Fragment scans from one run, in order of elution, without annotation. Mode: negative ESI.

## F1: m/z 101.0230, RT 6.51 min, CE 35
59.012 100
73.028 48
75.104 23
79.986 24

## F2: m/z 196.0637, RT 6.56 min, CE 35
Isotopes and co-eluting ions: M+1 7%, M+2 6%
79.956 18
80.964 3
124.006 3
136.006 4
146.081 2
152.037 7
160.841 56
166.053 2
192.867 1
196.064 100

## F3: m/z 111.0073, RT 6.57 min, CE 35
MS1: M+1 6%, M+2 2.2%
68.994 100
71.012 8
85.028 23
96.089 8

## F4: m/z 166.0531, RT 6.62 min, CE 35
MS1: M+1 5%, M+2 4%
79.956 34
80.964 3
166.053 100

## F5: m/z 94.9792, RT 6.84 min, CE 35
76.969 100
94.979 49

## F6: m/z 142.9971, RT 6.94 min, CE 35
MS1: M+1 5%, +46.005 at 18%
59.012 7
71.012 100
72.992 7
78.958 5
83.012 7
83.049 12
87.007 46
99.007 7
101.060 15
112.987 7
115.002 77
118.040 4

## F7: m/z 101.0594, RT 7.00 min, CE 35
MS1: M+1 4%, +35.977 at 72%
59.012 100
60.029 67
61.046 66
67.951 73
71.066 79
72.058 89
73.028 88
77.038 80

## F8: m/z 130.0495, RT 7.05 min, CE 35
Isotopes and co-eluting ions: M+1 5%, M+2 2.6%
54.012 35
67.029 61
86.031 47
88.039 100
91.029 90
110.069 39

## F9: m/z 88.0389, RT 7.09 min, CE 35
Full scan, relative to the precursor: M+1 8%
71.012 1
88.039 100

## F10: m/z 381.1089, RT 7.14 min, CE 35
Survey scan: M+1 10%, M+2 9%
79.956 4
124.006 100

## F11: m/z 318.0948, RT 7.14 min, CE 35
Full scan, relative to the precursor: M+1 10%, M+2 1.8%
60.992 26
78.958 49
96.968 9
122.984 3
124.006 4
125.000 41
128.034 3
150.979 2
152.994 24
167.010 3
171.005 100
181.026 7
182.057 14
197.021 25
226.048 12
256.095 3

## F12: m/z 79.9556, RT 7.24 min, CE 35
79.956 100

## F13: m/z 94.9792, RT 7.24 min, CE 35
76.969 100
94.979 54

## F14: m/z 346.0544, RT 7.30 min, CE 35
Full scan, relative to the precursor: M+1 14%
78.958 100
96.968 34
134.046 15
138.979 2
150.979 6
192.990 2
211.001 2
346.055 5

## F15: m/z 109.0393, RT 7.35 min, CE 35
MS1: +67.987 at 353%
56.349 4
56.735 4
71.012 6
76.263 4
77.800 4
83.012 100
92.248 4
102.851 4

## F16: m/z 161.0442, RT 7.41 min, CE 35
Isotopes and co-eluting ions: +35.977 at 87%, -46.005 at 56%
71.012 32
96.965 100
101.023 49
103.002 42
126.882 25
135.043 29
154.131 27

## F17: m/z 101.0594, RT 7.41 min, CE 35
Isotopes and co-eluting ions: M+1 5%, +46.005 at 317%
59.012 100
59.128 70
73.028 85
82.624 73
87.980 82

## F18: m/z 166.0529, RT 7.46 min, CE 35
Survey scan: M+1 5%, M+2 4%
79.956 42
80.964 6
136.006 3
166.053 100

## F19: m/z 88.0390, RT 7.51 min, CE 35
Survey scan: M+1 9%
88.011 2
88.039 100

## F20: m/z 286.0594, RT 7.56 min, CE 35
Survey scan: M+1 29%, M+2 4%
79.956 8
80.964 9
124.006 7
136.006 3
166.017 100

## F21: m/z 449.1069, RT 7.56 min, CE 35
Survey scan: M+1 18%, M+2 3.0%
79.956 2
87.007 68
114.055 12
116.034 100
124.006 72
142.049 3
186.040 25

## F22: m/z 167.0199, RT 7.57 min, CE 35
68.994 27
79.956 100
80.955 10
80.964 66
81.963 3
82.028 3
97.104 2
100.039 6
102.055 3
127.050 18
128.034 12
136.006 10
137.010 18
150.016 42
155.027 3
167.021 64

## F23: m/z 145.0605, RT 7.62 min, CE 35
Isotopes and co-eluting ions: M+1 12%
67.028 2
71.012 9
72.008 6
74.023 7
82.028 4
83.049 4
84.044 16
86.023 3
97.039 3
98.023 3
99.044 2
99.055 4
101.059 8
101.071 12
107.023 3
109.039 21
115.002 4
125.034 14
127.050 69
128.034 31
145.060 100

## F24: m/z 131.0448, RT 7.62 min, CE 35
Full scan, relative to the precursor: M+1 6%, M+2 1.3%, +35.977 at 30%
64.996 50
68.994 100
71.012 56
116.023 99

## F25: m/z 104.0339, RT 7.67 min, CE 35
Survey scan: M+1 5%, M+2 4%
72.008 100
74.023 94
104.034 64

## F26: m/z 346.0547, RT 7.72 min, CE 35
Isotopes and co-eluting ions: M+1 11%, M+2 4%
78.958 100
96.968 35
116.034 5
134.046 15
138.979 2
150.979 5
192.989 2
211.000 3
346.055 5

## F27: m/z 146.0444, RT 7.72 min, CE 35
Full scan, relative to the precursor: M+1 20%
102.055 100
128.034 50
146.044 42

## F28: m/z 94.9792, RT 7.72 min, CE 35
76.969 100
94.979 52

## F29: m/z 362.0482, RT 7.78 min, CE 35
61.974 37
78.958 50
86.036 53
116.033 100
265.990 73
344.101 50

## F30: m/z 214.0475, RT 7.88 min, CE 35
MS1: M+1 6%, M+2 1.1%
78.958 69
140.010 100
152.994 24
214.047 38

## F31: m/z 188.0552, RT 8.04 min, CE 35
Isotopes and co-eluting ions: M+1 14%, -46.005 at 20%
58.028 5
59.012 32
74.024 4
100.039 8
100.075 32
102.055 93
121.891 4
126.055 11
128.034 100
144.065 37
146.044 12
149.950 4
170.045 16
188.056 26

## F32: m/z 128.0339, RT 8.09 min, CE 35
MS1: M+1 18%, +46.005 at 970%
79.956 1
82.028 3
84.044 1
100.987 1
128.034 100

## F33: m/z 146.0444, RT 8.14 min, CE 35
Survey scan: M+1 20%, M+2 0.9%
102.055 100
128.034 54
146.044 43

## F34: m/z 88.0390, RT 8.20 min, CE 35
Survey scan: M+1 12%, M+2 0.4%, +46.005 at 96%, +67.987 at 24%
59.012 1
71.013 1
88.039 100

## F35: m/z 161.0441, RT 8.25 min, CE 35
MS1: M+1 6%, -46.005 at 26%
67.909 20
96.965 100
101.023 26
122.984 21

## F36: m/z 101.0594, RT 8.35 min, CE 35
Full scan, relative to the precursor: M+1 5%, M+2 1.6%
52.400 63
59.012 100
63.604 54
64.271 59

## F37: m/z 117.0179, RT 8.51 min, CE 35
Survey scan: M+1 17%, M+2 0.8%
73.028 100
99.007 10
117.018 25

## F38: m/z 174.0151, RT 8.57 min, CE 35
69.033 2
71.012 3
72.992 2
78.958 100
87.007 30
100.039 2
113.024 3
115.002 8
128.005 2
156.943 7

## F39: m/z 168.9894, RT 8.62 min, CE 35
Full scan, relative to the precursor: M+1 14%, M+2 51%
78.958 35
96.968 100

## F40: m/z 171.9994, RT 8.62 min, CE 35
76.969 4
78.958 15
85.028 4
97.863 3
98.954 7
111.007 14
111.080 5
129.054 4
154.946 100
154.958 19

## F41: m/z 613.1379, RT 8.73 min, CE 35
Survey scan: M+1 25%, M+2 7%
78.958 100
96.968 57
138.979 6
150.979 4
158.924 3
181.061 2
192.990 2
211.000 7
279.038 5
322.044 58

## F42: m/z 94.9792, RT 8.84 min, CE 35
76.969 100
94.979 53

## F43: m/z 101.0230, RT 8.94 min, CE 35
54.994 11
56.994 30
59.012 12
71.012 33
73.028 35
101.023 100

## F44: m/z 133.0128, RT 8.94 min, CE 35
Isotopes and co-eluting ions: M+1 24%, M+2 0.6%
71.012 43
72.992 10
89.023 8
115.002 100
133.013 41

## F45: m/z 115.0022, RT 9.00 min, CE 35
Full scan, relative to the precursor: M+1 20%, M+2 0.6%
71.012 100
71.049 2
115.002 12

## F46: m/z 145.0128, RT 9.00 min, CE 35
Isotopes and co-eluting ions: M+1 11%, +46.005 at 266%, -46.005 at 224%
50.942 29
79.959 30
83.049 34
83.996 31
99.080 28
101.023 100
101.059 72
101.070 34
127.050 79
145.013 74

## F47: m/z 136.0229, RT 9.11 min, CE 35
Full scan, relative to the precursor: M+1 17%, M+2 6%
73.019 28
73.995 4
74.023 14
74.998 5
91.030 4
92.033 3
109.941 2
118.012 100
136.023 42

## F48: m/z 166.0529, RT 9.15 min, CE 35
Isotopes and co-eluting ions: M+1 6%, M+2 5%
79.956 35
80.964 2
166.053 100

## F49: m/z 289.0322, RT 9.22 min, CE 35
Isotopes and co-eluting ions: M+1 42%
78.958 15
96.968 100
101.023 2
133.013 2
138.979 4
199.000 4

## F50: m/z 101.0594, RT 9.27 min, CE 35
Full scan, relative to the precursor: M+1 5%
56.195 57
59.012 100
89.436 71

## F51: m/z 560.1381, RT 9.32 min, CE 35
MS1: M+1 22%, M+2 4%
71.012 3
89.023 8
96.008 24
96.959 15
99.054 3
101.023 5
111.054 4
113.034 100
119.034 3
131.045 3
137.034 5
153.066 5
163.060 6
179.045 25
182.027 2
196.072 92
197.056 13
205.071 13
213.764 3
214.082 70
225.007 56
238.083 3
285.028 13
322.667 2
345.048 37
348.131 16
445.111 8
480.181 6

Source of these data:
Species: Mus musculus
Instrument: Thermo Q Exactive Orbitrap
Study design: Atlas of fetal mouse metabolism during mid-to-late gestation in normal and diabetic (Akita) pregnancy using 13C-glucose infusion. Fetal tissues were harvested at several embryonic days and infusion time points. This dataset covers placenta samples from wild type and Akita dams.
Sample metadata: material: placenta; method: HILIC, polarity switching, 13C-glucose tracing; genotype: wild type; chromatography: HILIC; SeQuant ZIC-HILIC (150 x 2.1mm,5um)
Study: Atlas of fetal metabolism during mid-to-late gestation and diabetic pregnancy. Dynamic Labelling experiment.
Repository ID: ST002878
